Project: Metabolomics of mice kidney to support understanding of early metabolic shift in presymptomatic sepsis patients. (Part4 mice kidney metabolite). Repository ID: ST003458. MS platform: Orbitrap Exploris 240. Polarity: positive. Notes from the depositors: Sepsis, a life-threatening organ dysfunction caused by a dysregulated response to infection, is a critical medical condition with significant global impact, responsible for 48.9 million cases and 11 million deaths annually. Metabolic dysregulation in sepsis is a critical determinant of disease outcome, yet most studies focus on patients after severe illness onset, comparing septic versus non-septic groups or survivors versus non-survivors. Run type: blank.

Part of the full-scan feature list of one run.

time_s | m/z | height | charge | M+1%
495 | 646.404 | 2.9e5 | - | -
495 | 172.152 | 1.1e5 | - | -
495 | 364.834 | 9.6e4 | - | -
495 | 144.066 | 8.0e4 | - | -
496 | 229.143 | 4.8e5 | - | -
496 | 244.263 | 3.6e5 | - | -
496 | 342.170 | 2.4e5 | - | -
496 | 217.162 | 1.9e5 | - | -
496 | 344.228 | 1.7e5 | - | -
496 | 296.220 | 1.6e5 | - | -
496 | 165.091 | 1.2e5 | - | -
496 | 113.096 | 1.1e5 | - | -
496 | 211.133 | 1.1e5 | - | -
496 | 179.143 | 8.1e4 | - | -
496 | 430.888 | 5.1e5 | - | -
496 | 337.075 | 4.5e5 | - | -
496 | 432.885 | 4.1e5 | - | -
496 | 224.062 | 3.4e5 | - | -
496 | 299.062 | 3.4e5 | - | -
496 | 452.870 | 3.1e5 | - | -
496 | 225.061 | 3.0e5 | - | -
496 | 332.120 | 2.9e5 | - | -
496 | 428.891 | 2.7e5 | - | -
496 | 343.209 | 2.4e5 | - | -
496 | 298.207 | 1.0e5 | - | -
496 | 725.521 | 8.8e4 | - | -
497 | 832.506 | 4.1e5 | - | -
497 | 425.270 | 3.7e5 | - | -
497 | 698.264 | 2.4e5 | - | -
497 | 290.209 | 2.4e5 | - | -
497 | 243.195 | 2.1e5 | - | -
497 | 247.227 | 1.0e5 | - | -
498 | 700.427 | 5.0e5 | - | -
498 | 612.375 | 3.4e5 | - | -
498 | 568.349 | 2.2e5 | - | -
498 | 337.272 | 3.7e5 | - | -
498 | 711.441 | 2.2e5 | 2 | 79
498 | 304.191 | 1.7e5 | - | -
498 | 217.068 | 1.3e5 | - | -
498 | 98.096 | 8.4e4 | - | -
499 | 689.427 | 4.9e5 | 2 | 75
499 | 185.154 | 4.4e5 | - | -
499 | 167.143 | 3.2e5 | - | -
499 | 177.993 | 1.0e5 | - | -
499 | 267.157 | 2.4e5 | - | -
499 | 279.195 | 2.4e5 | - | -
499 | 281.247 | 1.4e5 | - | -
499 | 300.202 | 1.0e5 | - | -
499 | 291.253 | 9.8e4 | - | -
499 | 387.215 | 9.6e4 | - | -
499 | 158.096 | 8.7e4 | - | -
500 | 135.117 | 4.6e5 | - | -
500 | 153.127 | 3.7e5 | - | -
500 | 121.101 | 1.8e5 | - | -
500 | 97.065 | 1.6e5 | - | -
500 | 107.085 | 1.6e5 | - | -
500 | 244.227 | 1.4e5 | - | -
500 | 294.920 | 1.1e5 | - | -
500 | 146.974 | 8.3e4 | - | -
501 | 315.157 | 3.4e5 | - | -
501 | 151.112 | 1.1e5 | - | -
501 | 183.138 | 9.1e4 | - | -
501 | 137.096 | 8.0e4 | - | -
502 | 211.169 | 4.3e5 | - | -
502 | 272.258 | 4.2e5 | - | -
502 | 964.584 | 3.7e5 | - | -
502 | 277.180 | 3.0e5 | - | -
502 | 438.769 | 2.8e5 | - | -
502 | 307.248 | 2.5e5 | - | -
502 | 460.781 | 2.4e5 | - | -
502 | 416.757 | 2.3e5 | - | -
502 | 288.922 | 1.5e5 | - | -
502 | 333.300 | 1.3e5 | - | -
502 | 654.259 | 1.2e5 | - | -
502 | 315.290 | 1.1e5 | - | -
502 | 444.807 | 1.1e5 | - | -
502 | 120.102 | 8.8e4 | - | -
502 | 101.023 | 4.5e5 | - | -
502 | 119.034 | 4.5e5 | - | -
502 | 269.173 | 3.0e5 | - | -
502 | 239.128 | 2.9e5 | - | -
502 | 392.243 | 2.8e5 | - | -
502 | 115.039 | 2.4e5 | - | -
502 | 157.086 | 2.2e5 | - | -
502 | 198.185 | 2.0e5 | - | -
502 | 394.744 | 1.9e5 | - | -
502 | 168.919 | 1.2e5 | - | -
502 | 503.822 | 1.1e5 | - | -
502 | 280.162 | 8.6e4 | - | -
502 | 313.237 | 8.1e4 | - | -
503 | 436.270 | 4.7e5 | - | -
503 | 725.522 | 1.2e5 | - | -
503 | 84.081 | 1.2e5 | - | -
504 | 367.257 | 4.1e5 | - | -
504 | 289.180 | 1.0e5 | - | -
504 | 246.862 | 8.9e4 | - | -
505 | 295.226 | 1.4e5 | - | -
505 | 281.117 | 1.4e5 | - | -
505 | 183.078 | 1.3e5 | - | -
505 | 413.267 | 1.1e5 | - | -
505 | 225.132 | 9.9e4 | - | -
505 | 364.834 | 7.7e4 | - | -
505 | 255.158 | 7.5e4 | - | -
505 | 330.228 | 3.3e5 | - | -
505 | 86.060 | 3.0e5 | - | -
505 | 216.196 | 1.4e5 | - | -
505 | 104.071 | 1.1e5 | - | -
505 | 415.212 | 1.0e5 | - | -
505 | 368.425 | 1.0e5 | - | -
505 | 810.602 | 9.8e4 | - | -
505 | 281.174 | 8.5e4 | - | -
506 | 183.102 | 4.6e5 | - | -
506 | 256.191 | 3.7e5 | - | -
506 | 165.091 | 2.3e5 | - | -
506 | 399.236 | 9.5e4 | - | -
506 | 188.128 | 8.1e4 | - | -
507 | 368.301 | 3.6e5 | - | -
507 | 265.180 | 2.4e5 | - | -
507 | 315.157 | 1.7e5 | - | -
507 | 295.190 | 9.4e4 | - | -
507 | 289.194 | 2.5e5 | - | -
507 | 251.186 | 1.3e5 | - | -
507 | 190.077 | 1.1e5 | - | -
507 | 794.598 | 9.4e4 | - | -
507 | 283.226 | 7.8e4 | - | -
508 | 165.055 | 4.0e5 | - | -
508 | 197.081 | 2.4e5 | - | -
508 | 307.248 | 2.4e5 | - | -
508 | 347.162 | 1.8e5 | - | -
508 | 235.133 | 1.2e5 | - | -
508 | 163.148 | 9.1e4 | - | -
508 | 782.570 | 8.4e4 | - | -
508 | 275.258 | 7.8e4 | - | -
509 | 253.143 | 2.9e5 | - | -
509 | 179.107 | 1.2e5 | - | -
509 | 211.206 | 9.0e4 | - | -
509 | 499.314 | 7.8e4 | - | -
509 | 70.073 | 7.2e4 | - | -
509 | 67.054 | 6.0e4 | - | -
509 | 240.232 | 3.3e5 | - | -
509 | 175.148 | 7.4e4 | - | -
509 | 199.133 | 6.6e4 | - | -
510 | 186.185 | 3.2e5 | - | -
510 | 293.174 | 1.5e5 | - | -
510 | 279.195 | 1.2e5 | - | -
510 | 385.137 | 1.1e5 | - | -
510 | 207.159 | 8.8e4 | - | -
510 | 285.206 | 7.5e4 | - | -
510 | 434.852 | 7.1e4 | - | -
510 | 290.926 | 7.0e4 | - | -
510 | 193.122 | 6.8e4 | - | -
511 | 294.206 | 4.6e5 | - | -
511 | 175.112 | 1.5e5 | - | -
511 | 236.072 | 9.6e4 | - | -
511 | 228.232 | 9.4e4 | - | -
511 | 332.861 | 8.8e4 | - | -
511 | 151.112 | 7.9e4 | - | -
511 | 315.135 | 3.7e5 | - | -
511 | 320.243 | 3.4e5 | - | -
511 | 399.272 | 1.4e5 | - | -
511 | 335.220 | 1.3e5 | - | -
511 | 313.237 | 1.2e5 | - | -
511 | 103.075 | 1.0e5 | - | -
511 | 520.333 | 9.6e4 | - | -
511 | 113.096 | 7.4e4 | - | -
511 | 97.101 | 7.3e4 | - | -
511 | 200.128 | 7.0e4 | - | -
511 | 241.180 | 6.4e4 | - | -
512 | 252.194 | 3.6e5 | - | -
512 | 367.246 | 1.7e5 | - | -
512 | 215.164 | 1.1e5 | - | -
512 | 109.065 | 9.1e4 | - | -
512 | 99.044 | 7.9e4 | - | -
513 | 253.215 | 1.9e5 | - | -
513 | 594.396 | 1.8e5 | - | -
513 | 395.363 | 1.2e5 | - | -
513 | 309.241 | 8.6e4 | - | -
513 | 85.101 | 6.4e4 | - | -
513 | 285.298 | 7.7e4 | - | -
513 | 111.080 | 7.5e4 | - | -
514 | 537.330 | 1.1e5 | - | -
514 | 281.173 | 1.0e5 | - | -
514 | 185.154 | 7.1e4 | - | -
514 | 255.158 | 6.7e4 | - | -
515 | 288.253 | 2.5e5 | - | -
515 | 559.343 | 1.3e5 | - | -
515 | 285.242 | 1.1e5 | - | -
515 | 263.200 | 7.1e4 | - | -
515 | 316.321 | 1.1e5 | - | -
515 | 468.390 | 7.3e4 | - | -
516 | 241.216 | 1.7e5 | - | -
516 | 172.170 | 7.6e4 | - | -
517 | 189.978 | 6.9e4 | - | -
517 | 231.207 | 3.3e5 | - | -
517 | 279.195 | 1.0e5 | - | -
517 | 282.279 | 8.9e4 | - | -
517 | 282.204 | 7.3e4 | - | -
517 | 281.912 | 7.0e4 | - | -
518 | 213.185 | 1.8e5 | - | -
518 | 499.314 | 8.2e4 | - | -
518 | 699.268 | 8.1e4 | - | -
518 | 89.071 | 6.8e4 | - | -
519 | 247.167 | 1.7e5 | - | -
519 | 337.246 | 1.6e5 | - | -
519 | 341.244 | 7.1e4 | - | -
519 | 255.123 | 1.4e5 | - | -
519 | 276.217 | 1.4e5 | - | -
519 | 364.834 | 7.9e4 | - | -
520 | 101.060 | 2.9e5 | - | -
520 | 316.321 | 1.9e5 | - | -
520 | 323.222 | 1.3e5 | - | -
520 | 233.190 | 1.2e5 | - | -
520 | 686.440 | 5.7e4 | - | -
521 | 297.243 | 4.8e5 | - | -
521 | 332.280 | 4.8e5 | - | -
521 | 382.296 | 4.8e5 | - | -
521 | 279.232 | 4.2e5 | - | -
521 | 315.253 | 3.9e5 | - | -
521 | 90.091 | 1.3e5 | - | -
521 | 163.148 | 1.2e5 | - | -
521 | 72.044 | 8.4e4 | - | -
521 | 125.032 | 8.1e4 | - | -
521 | 137.096 | 8.0e4 | - | -
521 | 682.492 | 6.6e4 | - | -
521 | 127.112 | 6.4e4 | - | -
522 | 181.159 | 1.8e5 | - | -
522 | 244.227 | 1.4e5 | - | -
522 | 298.207 | 1.2e5 | - | -
522 | 183.138 | 1.0e5 | - | -
523 | 548.504 | 9.1e4 | - | -
523 | 565.354 | 7.7e4 | - | -
523 | 246.862 | 7.3e4 | - | -
523 | 275.258 | 7.3e4 | - | -
523 | 183.174 | 6.9e4 | - | -
524 | 186.185 | 4.0e5 | - | -
524 | 219.174 | 2.9e5 | - | -
524 | 288.253 | 2.2e5 | - | -
524 | 330.300 | 1.2e5 | - | -
525 | 565.567 | 9.5e4 | - | -
525 | 392.288 | 9.1e4 | - | -
525 | 97.101 | 8.8e4 | - | -
525 | 212.201 | 5.0e5 | - | -
525 | 503.822 | 4.7e5 | - | -
525 | 279.204 | 3.4e5 | - | -
525 | 98.984 | 3.2e5 | - | -
525 | 211.109 | 3.1e5 | - | -
525 | 163.075 | 2.9e5 | - | -
525 | 294.920 | 2.5e5 | - | -
525 | 155.047 | 1.7e5 | - | -
525 | 343.154 | 1.6e5 | - | -
525 | 477.301 | 8.6e4 | - | -
526 | 177.127 | 2.9e5 | - | -
526 | 258.279 | 2.4e5 | - | -
526 | 159.117 | 1.5e5 | - | -
526 | 332.292 | 1.4e5 | - | -
527 | 158.027 | 2.8e5 | - | -
527 | 223.118 | 1.9e5 | - | -
527 | 299.258 | 1.5e5 | - | -
527 | 239.200 | 1.5e5 | - | -
527 | 123.092 | 1.4e5 | - | -
527 | 188.128 | 1.1e5 | - | -
527 | 681.997 | 2.9e5 | - | -
527 | 336.931 | 2.7e5 | - | -
527 | 331.284 | 2.6e5 | - | -
527 | 313.274 | 2.2e5 | - | -
527 | 251.047 | 2.0e5 | - | -
527 | 313.957 | 1.5e5 | - | -
527 | 565.354 | 1.4e5 | - | -
527 | 127.956 | 1.4e5 | - | -
527 | 543.341 | 1.4e5 | - | -
528 | 457.357 | 4.6e5 | - | -
528 | 412.336 | 4.4e5 | - | -
528 | 107.588 | 3.5e5 | - | -
528 | 635.152 | 2.1e5 | - | -
528 | 371.315 | 1.9e5 | - | -
528 | 136.022 | 1.8e5 | - | -
528 | 269.211 | 1.8e5 | - | -
528 | 130.086 | 1.8e5 | - | -
528 | 758.569 | 1.7e5 | - | -
528 | 225.185 | 1.7e5 | - | -
528 | 521.328 | 1.4e5 | - | -
528 | 131.961 | 1.4e5 | - | -
528 | 141.091 | 1.4e5 | - | -
528 | 388.254 | 1.3e5 | - | -
528 | 128.107 | 1.3e5 | - | -
528 | 185.154 | 1.1e5 | - | -
529 | 581.233 | 4.9e5 | - | -
529 | 868.656 | 4.5e5 | - | -
529 | 474.354 | 4.4e5 | - | -
529 | 613.169 | 4.0e5 | - | -
529 | 497.273 | 3.6e5 | - | -
529 | 431.320 | 3.0e5 | - | -
529 | 657.426 | 2.8e5 | - | -
529 | 271.238 | 2.6e5 | - | -
529 | 71.085 | 2.0e5 | - | -
529 | 535.226 | 1.8e5 | - | -
529 | 425.363 | 1.7e5 | - | -
529 | 810.599 | 1.7e5 | - | -
529 | 179.064 | 1.6e5 | - | -
529 | 158.154 | 1.2e5 | - | -
529 | 267.268 | 1.1e5 | - | -
529 | 203.086 | 5.1e5 | - | -
529 | 513.244 | 3.8e5 | - | -
529 | 603.214 | 2.7e5 | - | -
529 | 102.128 | 1.7e5 | - | -
529 | 221.190 | 1.5e5 | - | -
529 | 177.993 | 1.5e5 | - | -
529 | 146.081 | 1.3e5 | - | -
530 | 192.972 | 1.7e5 | - | -
530 | 211.169 | 1.2e5 | - | -
530 | 392.285 | 1.0e5 | - | -
530 | 248.258 | 4.1e5 | - | -
530 | 310.201 | 3.3e5 | - | -
530 | 380.301 | 2.8e5 | - | -
530 | 167.091 | 2.2e5 | - | -
530 | 123.055 | 1.3e5 | - | -
531 | 351.099 | 3.8e5 | - | -
531 | 344.186 | 2.8e5 | - | -
531 | 239.070 | 2.5e5 | - | -
531 | 283.175 | 1.7e5 | - | -
531 | 277.237 | 1.3e5 | - | -
531 | 322.952 | 1.1e5 | - | -
531 | 237.185 | 9.4e4 | - | -
532 | 195.102 | 4.9e5 | - | -
532 | 265.216 | 4.7e5 | - | -
532 | 177.091 | 2.0e5 | - | -
532 | 186.149 | 1.5e5 | - | -
532 | 217.106 | 1.2e5 | - | -
532 | 100.112 | 1.2e5 | - | -
532 | 223.097 | 3.4e5 | - | -
532 | 90.091 | 1.2e5 | - | -
532 | 165.091 | 8.7e4 | - | -
533 | 269.248 | 4.6e5 | - | -
533 | 332.293 | 3.3e5 | - | -
533 | 215.093 | 1.1e5 | - | -
533 | 158.096 | 8.9e4 | - | -
533 | 565.567 | 8.6e4 | - | -
534 | 309.119 | 2.6e5 | - | -
534 | 450.825 | 1.8e5 | - | -
534 | 445.276 | 1.5e5 | - | -
534 | 300.290 | 1.4e5 | - | -
534 | 326.146 | 9.5e4 | - | -
534 | 190.077 | 9.5e4 | - | -
534 | 125.096 | 8.5e4 | - | -
535 | 203.128 | 4.2e5 | - | -
535 | 281.173 | 3.6e5 | - | -
535 | 378.249 | 2.8e5 | - | -
535 | 143.070 | 2.5e5 | - | -
535 | 553.408 | 2.2e5 | - | -
535 | 447.346 | 1.5e5 | - | -
535 | 374.327 | 1.5e5 | - | -
535 | 226.141 | 1.3e5 | - | -
535 | 385.136 | 1.3e5 | - | -
535 | 236.072 | 9.1e4 | - | -
536 | 223.064 | 5.0e5 | - | -
536 | 371.101 | 3.2e5 | - | -
536 | 167.055 | 3.0e5 | - | -
536 | 294.920 | 2.3e5 | - | -
536 | 298.082 | 2.1e5 | - | -
536 | 299.062 | 1.8e5 | - | -
536 | 507.794 | 1.7e5 | - | -
536 | 685.436 | 1.6e5 | - | -
536 | 111.044 | 1.6e5 | - | -
536 | 521.773 | 1.3e5 | - | -
536 | 267.195 | 1.1e5 | - | -
536 | 97.065 | 9.8e4 | - | -
536 | 325.200 | 8.1e4 | - | -
536 | 198.185 | 7.4e4 | - | -
536 | 330.210 | 2.0e5 | - | -
536 | 115.039 | 1.9e5 | - | -
536 | 335.165 | 1.3e5 | - | -
536 | 217.068 | 1.2e5 | - | -
536 | 413.267 | 1.0e5 | - | -
536 | 357.147 | 8.6e4 | - | -
537 | 267.925 | 1.8e5 | - | -
537 | 86.060 | 8.8e4 | - | -
538 | 654.259 | 1.0e5 | - | -
538 | 277.180 | 7.8e4 | - | -
538 | 317.115 | 4.9e5 | - | -
538 | 233.211 | 4.8e5 | - | -
538 | 181.050 | 4.4e5 | - | -
538 | 359.291 | 2.7e5 | - | -
538 | 698.265 | 2.4e5 | 1 | 37
538 | 579.293 | 2.4e5 | - | -
538 | 324.217 | 1.2e5 | - | -
538 | 361.327 | 1.2e5 | - | -
538 | 366.865 | 1.1e5 | - | -
538 | 460.781 | 1.0e5 | - | -
538 | 476.307 | 1.0e5 | - | -
538 | 98.096 | 9.8e4 | - | -
538 | 120.102 | 9.3e4 | - | -
538 | 313.330 | 7.2e4 | - | -
539 | 332.331 | 3.0e5 | - | -
539 | 194.115 | 1.9e5 | - | -
539 | 207.174 | 1.8e5 | - | -
539 | 683.294 | 1.7e5 | - | -
539 | 298.878 | 1.4e5 | - | -
539 | 368.425 | 1.0e5 | - | -
539 | 221.117 | 9.7e4 | - | -
540 | 217.143 | 2.9e5 | - | -
